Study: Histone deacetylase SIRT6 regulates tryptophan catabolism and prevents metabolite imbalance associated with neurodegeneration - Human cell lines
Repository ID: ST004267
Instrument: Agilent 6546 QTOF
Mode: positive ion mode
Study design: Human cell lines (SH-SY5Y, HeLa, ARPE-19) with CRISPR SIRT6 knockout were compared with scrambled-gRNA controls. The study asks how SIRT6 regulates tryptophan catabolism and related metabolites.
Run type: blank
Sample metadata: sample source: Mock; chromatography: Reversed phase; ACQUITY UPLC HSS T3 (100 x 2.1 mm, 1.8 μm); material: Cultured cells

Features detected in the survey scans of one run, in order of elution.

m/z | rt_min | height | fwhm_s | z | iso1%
897.875 | 8.65 | 1.3e4 | 6 | - | -
897.763 | 8.65 | 1.2e4 | 6 | - | -
199.094 | 8.65 | 8.7e3 | 8 | - | -
775.848 | 8.65 | 8.3e3 | 15 | - | -
897.650 | 8.65 | 7.9e3 | 5 | 3 | 147
828.758 | 8.65 | 7.7e3 | 16 | - | -
232.094 | 8.67 | 2.5e4 | 5 | - | -
127.111 | 8.67 | 1.2e4 | 6 | - | -
776.150 | 8.67 | 8.6e3 | 11 | - | -
792.856 | 8.67 | 8.4e3 | 16 | - | -
911.478 | 8.67 | 7.7e3 | 11 | - | -
353.116 | 8.69 | 1.7e4 | 10 | - | -
164.143 | 8.69 | 1.6e4 | 10 | - | -
792.682 | 8.69 | 8.1e3 | 19 | - | -
83.060 | 8.71 | 2.6e4 | 372 | - | -
202.180 | 8.71 | 2.2e4 | 5 | - | -
268.190 | 8.71 | 1.5e4 | 6 | - | -
789.279 | 8.71 | 9.7e3 | 13 | - | -
828.849 | 8.71 | 8.5e3 | 10 | - | -
759.695 | 8.71 | 8.2e3 | 5 | - | -
868.223 | 8.71 | 7.8e3 | 10 | - | -
881.168 | 8.71 | 7.7e3 | 10 | - | -
176.143 | 8.73 | 1.6e4 | 6 | - | -
868.173 | 8.73 | 9.9e3 | 15 | - | -
60.050 | 8.73 | 8.8e3 | 48 | - | -
270.169 | 8.73 | 8.4e3 | 11 | - | -
167.106 | 8.73 | 8.2e3 | 33 | - | -
188.128 | 8.75 | 4.8e4 | 6 | - | -
193.083 | 8.75 | 3.8e4 | 11 | - | -
267.156 | 8.75 | 2.7e4 | 6 | - | -
128.107 | 8.75 | 1.6e4 | 19 | - | -
111.080 | 8.75 | 1.3e4 | 9 | - | -
216.159 | 8.75 | 1.2e4 | 9 | - | -
90.526 | 8.75 | 8.9e3 | 49 | - | -
792.813 | 8.75 | 8.1e3 | 14 | - | -
255.231 | 8.75 | 7.7e3 | 38 | - | -
92.005 | 8.80 | 9.7e3 | 43 | - | -
294.154 | 8.82 | 1.7e4 | 6 | - | -
251.185 | 8.82 | 1.3e4 | 8 | - | -
299.109 | 8.84 | 3.1e4 | 8 | - | -
